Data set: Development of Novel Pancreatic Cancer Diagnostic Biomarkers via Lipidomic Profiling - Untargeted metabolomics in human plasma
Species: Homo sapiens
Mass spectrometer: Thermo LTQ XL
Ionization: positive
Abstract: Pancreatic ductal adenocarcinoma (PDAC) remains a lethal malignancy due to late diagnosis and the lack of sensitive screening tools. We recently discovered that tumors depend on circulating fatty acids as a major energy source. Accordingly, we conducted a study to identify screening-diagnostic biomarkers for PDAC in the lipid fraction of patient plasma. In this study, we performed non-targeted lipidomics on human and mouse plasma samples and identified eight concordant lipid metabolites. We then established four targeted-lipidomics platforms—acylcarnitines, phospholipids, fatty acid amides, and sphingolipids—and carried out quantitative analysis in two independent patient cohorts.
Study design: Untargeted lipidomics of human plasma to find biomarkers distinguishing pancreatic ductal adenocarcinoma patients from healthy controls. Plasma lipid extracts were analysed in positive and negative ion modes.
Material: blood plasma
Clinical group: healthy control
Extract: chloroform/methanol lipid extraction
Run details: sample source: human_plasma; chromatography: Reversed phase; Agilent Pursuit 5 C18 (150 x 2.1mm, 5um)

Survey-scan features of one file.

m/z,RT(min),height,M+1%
313.142,2.86,9.4e5,-
259.189,2.89,9.9e6,18
281.171,2.89,3.8e6,-
288.288,2.89,2.5e6,-
276.216,2.89,9.6e5,-
185.116,2.89,7.6e5,-
279.158,2.92,2.9e6,-
301.140,2.93,1.6e6,-
205.084,2.93,8.4e5,-
149.022,2.94,6.4e5,-
157.083,2.96,5.4e5,-
415.291,3.05,2.0e6,26
393.309,3.06,2.7e7,26
200.200,3.06,7.1e5,-
288.288,3.19,1.6e6,-
316.307,3.21,4.0e5,-
290.283,3.22,1.6e6,-
83.046,3.25,4.7e5,-
279.158,3.25,3.6e5,-
199.168,3.27,6.9e5,-
287.220,3.27,5.7e5,-
62.067,3.27,4.2e5,-
309.202,3.27,3.8e5,-
247.225,3.32,1.2e6,-
264.252,3.32,6.8e5,-
269.207,3.33,8.2e5,-
329.257,3.37,5.3e5,-
121.121,3.43,3.3e7,-
468.306,3.47,5.9e5,-
542.322,3.48,3.7e5,-
301.215,3.52,3.8e5,-
287.220,3.53,6.2e5,-
494.321,3.60,1.3e6,-
516.303,3.60,3.9e5,-
299.257,3.63,5.1e5,-
316.319,3.63,4.4e5,-
149.116,3.63,3.5e5,-
228.231,3.68,1.3e6,-
195.035,3.68,4.2e5,-
103.111,3.72,1.3e7,-
568.337,3.72,1.0e6,-
544.337,3.74,1.3e6,30
482.321,3.74,5.9e5,-
520.337,3.78,6.3e6,28
542.319,3.78,9.5e5,-
200.200,3.78,5.1e5,-
301.236,3.79,4.2e5,-
185.116,3.79,2.9e5,-
303.230,3.80,1.1e6,-
157.083,3.84,2.8e5,-
344.257,3.89,2.0e6,23
349.212,3.89,9.8e5,-
327.230,3.89,8.9e5,-
316.319,3.89,7.6e5,-
62.067,3.93,3.4e5,-
496.337,3.99,2.0e7,25
518.319,3.99,1.4e6,31
199.168,3.99,2.7e5,-
297.277,4.05,3.7e5,-
242.246,4.05,8.1e5,-
522.353,4.07,4.2e6,28
544.335,4.07,6.8e5,-
372.309,4.10,4.5e5,-
214.252,4.11,6.7e5,-
480.342,4.15,1.1e6,-
278.244,4.17,1.0e6,-
256.262,4.18,8.8e6,18
365.301,4.18,1.1e6,-
325.309,4.20,2.6e6,24
343.319,4.21,1.8e6,-
331.283,4.21,1.4e6,-
348.309,4.21,1.2e6,-
510.353,4.21,1.2e6,-
281.171,4.21,6.5e5,-
482.358,4.24,1.4e6,-
282.278,4.27,7.2e6,19
228.231,4.27,1.6e7,16
346.273,4.28,1.8e6,-
303.288,4.30,1.1e6,-
104.114,4.31,6.2e5,-
353.265,4.32,1.6e6,-
260.192,4.35,3.8e5,-
230.247,4.36,1.5e6,-
283.273,4.36,1.3e6,-
546.350,4.39,3.0e6,28
270.278,4.39,5.0e5,-
524.368,4.43,8.4e6,28
199.168,4.43,3.5e5,-
318.314,4.47,4.6e5,-
242.247,4.52,5.2e6,17
316.319,4.52,7.8e5,-
300.288,4.52,6.2e5,-
270.278,4.52,7.7e6,18
292.259,4.53,5.8e5,-
371.314,4.58,4.7e5,-
195.035,4.58,4.6e5,-
260.192,4.58,4.1e5,-
353.265,4.61,1.0e6,-
306.275,4.62,1.0e7,20
284.293,4.62,7.0e6,20
413.264,4.64,8.8e6,27
391.282,4.65,1.6e7,26
149.022,4.65,7.7e5,-
473.315,4.69,1.2e6,-
310.309,4.69,5.5e6,20
332.291,4.69,5.0e6,-
381.296,4.69,4.1e6,-
371.314,4.70,2.4e6,-
393.296,4.70,9.6e5,-
376.340,4.71,1.3e6,-
312.325,4.73,1.7e6,-
104.114,4.73,4.5e5,-
256.262,4.76,2.3e7,18
284.293,4.77,4.6e5,-
336.325,4.80,1.2e6,-
311.304,4.83,1.5e6,18
135.101,4.84,6.2e5,-
195.035,4.85,3.7e5,-
356.314,4.88,3.3e5,-
325.309,4.91,4.8e5,-
230.247,4.92,3.9e5,-
260.192,4.92,3.4e5,-
209.050,4.92,2.8e5,-
324.324,4.92,3.0e5,-
149.116,4.94,2.4e5,-
419.314,4.95,3.0e5,-
270.278,4.99,5.0e6,17
298.309,5.02,7.6e6,21
320.291,5.02,1.4e6,-
157.083,5.02,3.0e5,-
312.325,5.04,6.7e5,-
281.171,5.04,4.9e5,-
282.278,5.06,4.1e5,-
360.322,5.12,5.6e6,23
457.339,5.13,2.4e6,-
338.340,5.14,2.0e7,23
675.673,5.14,5.4e5,-
98.984,5.15,7.5e5,-
435.358,5.16,1.4e7,28
323.233,5.16,1.2e6,-
458.343,5.16,5.7e5,-
340.355,5.22,3.0e6,23
362.337,5.22,6.6e5,-
284.293,5.25,3.2e7,20
195.035,5.26,4.3e5,-
391.282,5.26,2.8e5,-
368.387,5.29,2.9e5,-
298.309,5.33,1.5e6,19
466.532,5.33,5.9e5,-
135.101,5.33,5.7e5,-
230.247,5.36,1.9e5,-
467.535,5.43,1.8e5,-
276.215,5.43,1.7e5,-
199.168,5.43,1.7e5,-
185.104,5.47,1.9e5,-
384.345,5.48,6.2e5,-
279.158,5.49,1.8e5,-
308.293,5.50,2.6e5,-
298.309,5.53,2.5e5,-
244.262,5.55,2.0e5,-
312.325,5.57,4.7e5,-
429.370,5.58,1.0e6,31
396.418,5.61,7.7e5,26
340.355,5.63,7.1e5,-
531.405,5.63,5.9e5,-
260.192,5.63,3.6e5,-
326.340,5.64,3.0e5,-
366.371,5.65,5.3e5,-
675.540,5.71,7.7e5,42
281.171,5.76,5.3e5,-
157.082,5.76,3.2e5,-
276.216,5.76,1.5e5,-
149.116,5.78,2.3e5,-
701.556,5.82,7.7e5,40
312.325,5.82,5.7e5,-
396.418,5.83,6.8e5,-
442.351,5.91,3.7e5,-
410.433,5.92,1.9e5,-
429.371,5.94,1.9e5,-
279.158,5.96,1.5e5,-
185.109,5.97,1.6e5,-
143.045,5.98,1.5e5,-
689.556,5.99,3.4e5,-
185.092,5.99,1.9e5,-
185.099,5.99,2.3e5,-
276.215,5.99,1.6e5,-
83.046,6.04,2.5e5,-
199.168,6.06,1.6e5,-
780.550,6.12,5.5e5,49
185.099,6.15,1.9e5,-
344.314,6.18,1.9e5,-
424.449,6.19,8.4e5,32
185.092,6.19,2.2e5,-
242.283,6.19,1.8e5,-
756.551,6.22,1.8e5,-
680.476,6.23,3.6e5,-
685.432,6.23,2.0e5,-
663.449,6.26,1.6e6,44
703.571,6.29,2.0e6,41
806.565,6.36,4.5e5,50
